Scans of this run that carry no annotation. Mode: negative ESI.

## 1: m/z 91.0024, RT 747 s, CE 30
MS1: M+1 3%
78.649: 85
78.098: 87
65.969: 77
56.733: 86
53.681: 100
50.722: 96

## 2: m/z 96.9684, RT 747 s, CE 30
96.968: 16
78.958: 100

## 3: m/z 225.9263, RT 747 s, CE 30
225.926: 62
61.987: 100

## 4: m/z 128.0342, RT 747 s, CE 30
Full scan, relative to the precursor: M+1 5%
128.034: 100
96.603: 2
86.519: 3
78.211: 2
60.215: 3
52.147: 2

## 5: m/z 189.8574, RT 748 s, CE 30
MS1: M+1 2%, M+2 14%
189.857: 14
161.875: 47
143.864: 100
61.987: 15

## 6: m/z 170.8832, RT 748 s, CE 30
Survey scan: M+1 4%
124.890: 100
61.987: 8

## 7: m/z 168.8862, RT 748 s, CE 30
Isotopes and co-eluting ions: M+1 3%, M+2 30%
122.893: 100
61.987: 9

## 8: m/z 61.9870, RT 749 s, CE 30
61.987: 100

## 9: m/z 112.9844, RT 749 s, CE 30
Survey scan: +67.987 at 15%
80.559: 64
68.995: 100

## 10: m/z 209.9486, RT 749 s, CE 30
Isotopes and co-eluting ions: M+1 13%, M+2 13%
209.949: 74
61.987: 100

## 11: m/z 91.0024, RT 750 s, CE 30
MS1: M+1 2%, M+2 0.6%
79.221: 100
66.768: 78

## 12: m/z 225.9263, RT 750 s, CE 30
225.926: 67
61.987: 100

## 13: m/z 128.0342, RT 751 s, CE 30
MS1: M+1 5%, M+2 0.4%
128.034: 100
85.010: 2
82.028: 3

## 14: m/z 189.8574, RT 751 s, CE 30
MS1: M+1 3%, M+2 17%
189.857: 14
161.875: 52
143.864: 100
61.987: 16

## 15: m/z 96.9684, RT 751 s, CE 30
96.968: 14
78.958: 100

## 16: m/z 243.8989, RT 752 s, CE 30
243.899: 38
215.920: 5
197.906: 40
151.915: 3
103.919: 5
61.987: 100

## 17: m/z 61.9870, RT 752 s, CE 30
61.987: 100

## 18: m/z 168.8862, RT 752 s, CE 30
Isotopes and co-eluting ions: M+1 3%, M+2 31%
122.893: 100
61.987: 10

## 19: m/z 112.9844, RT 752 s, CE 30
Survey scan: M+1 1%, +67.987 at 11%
108.842: 55
108.803: 56
95.729: 52
69.573: 65
69.085: 64
68.994: 100
66.771: 55
59.845: 51
57.268: 66

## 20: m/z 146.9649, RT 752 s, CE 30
61.987: 100

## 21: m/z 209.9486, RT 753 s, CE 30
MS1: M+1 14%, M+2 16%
209.949: 79
61.987: 100

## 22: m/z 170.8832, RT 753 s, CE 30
124.890: 100
61.987: 9

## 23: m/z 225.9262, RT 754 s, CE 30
225.926: 63
61.987: 100

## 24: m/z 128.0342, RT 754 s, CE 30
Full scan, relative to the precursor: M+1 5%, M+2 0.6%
128.034: 100
96.887: 2
62.170: 2
57.969: 2

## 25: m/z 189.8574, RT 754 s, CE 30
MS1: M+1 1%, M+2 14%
189.857: 14
161.875: 51
143.864: 100
61.987: 16

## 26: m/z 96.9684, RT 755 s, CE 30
96.968: 16
78.958: 100

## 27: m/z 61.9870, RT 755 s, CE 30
61.987: 100

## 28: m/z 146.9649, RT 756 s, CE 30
61.987: 100

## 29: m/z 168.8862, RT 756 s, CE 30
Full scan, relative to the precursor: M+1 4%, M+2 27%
122.893: 100
61.987: 10

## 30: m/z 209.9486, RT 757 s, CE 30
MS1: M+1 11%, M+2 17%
209.949: 68
61.987: 100

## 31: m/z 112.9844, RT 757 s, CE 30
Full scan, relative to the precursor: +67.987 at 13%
107.799: 58
106.824: 57
68.994: 100

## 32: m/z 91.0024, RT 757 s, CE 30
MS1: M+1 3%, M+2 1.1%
88.076: 85
79.099: 100
67.873: 96
53.349: 83

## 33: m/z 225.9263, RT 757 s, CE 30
225.926: 50
61.987: 100

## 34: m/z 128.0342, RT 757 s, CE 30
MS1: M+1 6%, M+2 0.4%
128.034: 100
86.242: 3
82.028: 3
50.200: 3

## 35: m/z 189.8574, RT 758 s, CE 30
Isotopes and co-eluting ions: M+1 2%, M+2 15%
189.858: 15
161.875: 46
143.864: 100
61.987: 16

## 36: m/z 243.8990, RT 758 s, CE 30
243.899: 43
215.920: 5
197.906: 44
151.914: 4
103.919: 4
61.987: 100

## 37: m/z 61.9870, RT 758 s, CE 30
61.987: 100

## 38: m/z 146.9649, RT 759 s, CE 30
61.987: 100

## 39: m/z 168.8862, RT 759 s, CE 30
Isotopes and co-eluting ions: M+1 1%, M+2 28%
122.893: 100
61.987: 9

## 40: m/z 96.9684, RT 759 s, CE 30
96.968: 15
78.958: 100

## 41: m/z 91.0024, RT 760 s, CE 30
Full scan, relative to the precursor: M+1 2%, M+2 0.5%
82.528: 90
58.060: 100

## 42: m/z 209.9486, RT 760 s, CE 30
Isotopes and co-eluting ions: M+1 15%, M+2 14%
209.949: 68
61.987: 100

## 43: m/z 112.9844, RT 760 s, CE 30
104.140: 52
68.994: 100
67.990: 50
57.567: 56
53.856: 47

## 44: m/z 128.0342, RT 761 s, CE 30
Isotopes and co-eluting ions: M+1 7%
128.034: 100
123.023: 3
65.071: 3
63.933: 3

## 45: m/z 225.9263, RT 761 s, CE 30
225.926: 58
61.987: 100

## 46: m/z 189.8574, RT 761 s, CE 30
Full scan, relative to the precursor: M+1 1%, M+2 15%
189.857: 14
161.875: 55
143.864: 100
61.987: 18

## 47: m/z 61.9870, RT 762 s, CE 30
61.987: 100

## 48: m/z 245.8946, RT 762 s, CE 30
245.895: 42
199.901: 36
61.987: 100

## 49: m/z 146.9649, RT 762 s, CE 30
61.987: 100

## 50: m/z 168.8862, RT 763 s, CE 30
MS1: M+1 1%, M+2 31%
122.893: 100
61.987: 11

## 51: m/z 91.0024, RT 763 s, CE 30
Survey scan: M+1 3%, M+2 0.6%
83.834: 100
58.582: 82

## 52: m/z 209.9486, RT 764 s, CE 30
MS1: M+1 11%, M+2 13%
209.949: 77
61.987: 100

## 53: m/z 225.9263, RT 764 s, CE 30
225.926: 58
61.987: 100

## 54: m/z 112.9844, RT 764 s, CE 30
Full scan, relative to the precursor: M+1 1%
68.995: 96
50.249: 100

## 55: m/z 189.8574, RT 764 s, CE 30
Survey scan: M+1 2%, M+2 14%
189.857: 16
161.875: 48
143.864: 100
61.987: 15

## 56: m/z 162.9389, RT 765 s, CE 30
61.987: 100

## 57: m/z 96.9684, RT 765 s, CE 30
96.968: 14
78.958: 100

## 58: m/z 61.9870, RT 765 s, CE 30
61.987: 100

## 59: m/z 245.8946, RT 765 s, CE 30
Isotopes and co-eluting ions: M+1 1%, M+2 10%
245.895: 37
199.901: 37
61.987: 100

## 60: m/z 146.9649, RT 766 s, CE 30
61.987: 100

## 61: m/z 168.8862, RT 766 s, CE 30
122.893: 100
61.987: 9

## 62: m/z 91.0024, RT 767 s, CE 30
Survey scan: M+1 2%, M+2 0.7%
91.029: 100

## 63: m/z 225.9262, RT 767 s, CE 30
225.926: 55
61.987: 100

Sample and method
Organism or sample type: Arabidopsis thaliana
Acquired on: Thermo Q Exactive HF hybrid Orbitrap
Method: HILIC amide, negative mode
Material: plant tissue
Project: Arabidopsis Nit1 knockout metabolomics
Accession: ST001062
